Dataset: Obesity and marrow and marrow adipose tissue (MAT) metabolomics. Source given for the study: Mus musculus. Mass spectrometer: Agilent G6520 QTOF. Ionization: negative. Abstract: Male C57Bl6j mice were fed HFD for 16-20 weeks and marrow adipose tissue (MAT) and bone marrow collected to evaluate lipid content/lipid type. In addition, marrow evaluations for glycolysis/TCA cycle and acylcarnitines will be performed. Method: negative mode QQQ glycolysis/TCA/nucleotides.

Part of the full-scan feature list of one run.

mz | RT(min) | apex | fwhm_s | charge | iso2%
341.037 | 7.79 | 1.1e3 | 8 | - | -
263.057 | 7.84 | 1.5e3 | 16 | - | -
232.997 | 7.85 | 1.9e3 | 25 | - | -
312.910 | 7.90 | 2.2e3 | 42 | - | -
341.034 | 7.90 | 1.1e3 | 14 | - | -
318.068 | 7.90 | 9.8e2 | 24 | - | -
430.978 | 7.90 | 7.9e2 | 69 | - | -
233.005 | 7.92 | 1.9e3 | 7 | - | -
253.220 | 7.92 | 9.5e2 | 46 | - | -
317.093 | 7.92 | 8.2e2 | 24 | - | -
304.065 | 7.95 | 1.3e3 | 68 | - | -
176.985 | 7.99 | 1.1e3 | 23 | - | -
275.108 | 8.00 | 9.8e2 | 36 | - | -
212.932 | 8.00 | 9.0e2 | 11 | - | -
297.030 | 8.04 | 8.6e2 | 24 | - | -
327.022 | 8.07 | 2.1e3 | 131 | - | -
340.039 | 8.07 | 7.9e2 | 66 | - | -
357.000 | 8.09 | 8.0e2 | 8 | - | -
326.025 | 8.10 | 1.0e3 | 77 | - | -
241.219 | 8.14 | 1.3e3 | 136 | - | -
389.121 | 8.14 | 9.7e2 | 13 | - | -
330.975 | 8.15 | 1.1e3 | 4 | - | -
263.062 | 8.17 | 1.3e3 | 8 | - | -
292.893 | 8.19 | 1.5e3 | 53 | - | -
233.043 | 8.20 | 1.1e3 | 10 | - | -
341.036 | 8.22 | 1.1e3 | 30 | - | -
180.993 | 8.22 | 1.0e3 | 30 | - | -
263.058 | 8.27 | 1.2e3 | 62 | - | -
403.000 | 8.27 | 8.7e2 | 23 | - | -
344.980 | 8.30 | 8.2e2 | 37 | - | -
275.104 | 8.32 | 8.2e2 | 17 | - | -
193.056 | 8.35 | 1.7e3 | 276 | - | -
276.054 | 8.37 | 1.6e3 | 8 | - | -
380.979 | 8.40 | 1.3e3 | 154 | - | -
119.026 | 8.40 | 1.2e3 | 19 | - | -
145.016 | 8.40 | 1.2e3 | 31 | - | -
152.940 | 8.40 | 1.2e3 | 133 | - | -
325.185 | 8.40 | 8.8e2 | 16 | - | -
275.109 | 8.43 | 8.3e2 | 21 | - | -
270.800 | 8.45 | 1.8e3 | 113 | - | -
250.038 | 8.45 | 1.1e3 | 5 | - | -
299.204 | 8.45 | 7.9e2 | 40 | - | -
331.101 | 8.47 | 9.4e2 | 16 | - | -
314.909 | 8.47 | 8.3e2 | 32 | - | -
94.926 | 8.48 | 2.1e3 | 159 | - | -
356.994 | 8.48 | 8.6e2 | 9 | - | -
253.018 | 8.52 | 8.1e2 | 15 | - | -
195.076 | 8.52 | 8.1e2 | 13 | - | -
233.044 | 8.55 | 1.6e3 | 34 | - | -
227.205 | 8.55 | 1.2e3 | 15 | - | -
297.032 | 8.55 | 8.5e2 | 22 | - | -
250.984 | 8.57 | 1.2e3 | 50 | - | -
59.015 | 8.60 | 2.0e3 | 115 | - | -
200.893 | 8.63 | 8.9e2 | 12 | - | -
212.929 | 8.67 | 8.6e2 | 17 | - | -
171.139 | 8.68 | 1.2e3 | 42 | - | -
430.977 | 8.68 | 8.9e2 | 35 | - | -
287.914 | 8.70 | 1.7e3 | 27 | - | -
330.979 | 8.70 | 1.2e3 | 15 | - | -
253.219 | 8.70 | 8.2e2 | 30 | - | -
177.040 | 8.73 | 1.2e3 | 39 | - | -
329.093 | 8.77 | 1.0e3 | 10 | - | -
180.994 | 8.78 | 1.1e3 | 30 | - | -
194.909 | 8.82 | 2.0e3 | 67 | - | -
171.140 | 8.85 | 1.2e3 | 81 | - | -
388.134 | 8.85 | 9.7e2 | 40 | - | -
256.854 | 8.87 | 1.5e3 | 108 | - | -
331.104 | 8.87 | 9.9e2 | 19 | - | -
292.896 | 8.88 | 1.4e3 | 9 | - | -
250.039 | 8.92 | 1.1e3 | 24 | - | -
326.761 | 8.92 | 8.6e2 | 24 | - | -
198.894 | 8.93 | 1.5e3 | 103 | - | -
304.065 | 8.93 | 1.0e3 | 25 | - | -
253.220 | 8.93 | 8.5e2 | 18 | - | -
310.904 | 8.95 | 1.4e3 | 58 | - | -
128.034 | 8.95 | 1.1e3 | 10 | - | -
198.959 | 8.96 | 8.2e2 | 19 | - | -
193.054 | 8.98 | 1.5e3 | 33 | - | -
297.029 | 8.98 | 1.0e3 | 16 | - | -
223.048 | 8.98 | 8.3e2 | 34 | - | -
258.850 | 9.01 | 1.6e3 | 88 | - | -
275.109 | 9.01 | 8.6e2 | 22 | - | -
330.978 | 9.03 | 9.7e2 | 6 | - | -
299.203 | 9.03 | 8.6e2 | 19 | - | -
266.806 | 9.05 | 1.7e3 | 103 | - | -
314.911 | 9.06 | 9.0e2 | 16 | - | -
297.033 | 9.06 | 8.9e2 | 30 | - | -
250.986 | 9.06 | 8.7e2 | 6 | - | -
150.888 | 9.10 | 2.0e3 | 147 | - | -
211.931 | 9.10 | 1.1e3 | 7 | - | -
177.043 | 9.10 | 1.1e3 | 6 | - | -
119.021 | 9.11 | 1.2e3 | 52 | - | -
329.094 | 9.13 | 9.9e2 | 14 | - | -
329.097 | 9.15 | 1.3e3 | 68 | - | -
200.891 | 9.15 | 1.2e3 | 63 | - | -
250.986 | 9.18 | 1.4e3 | 7 | - | -
331.099 | 9.18 | 9.7e2 | 10 | - | -
122.969 | 9.21 | 1.7e3 | 106 | - | -
223.049 | 9.21 | 9.7e2 | 6 | - | -
128.034 | 9.21 | 9.6e2 | 22 | - | -
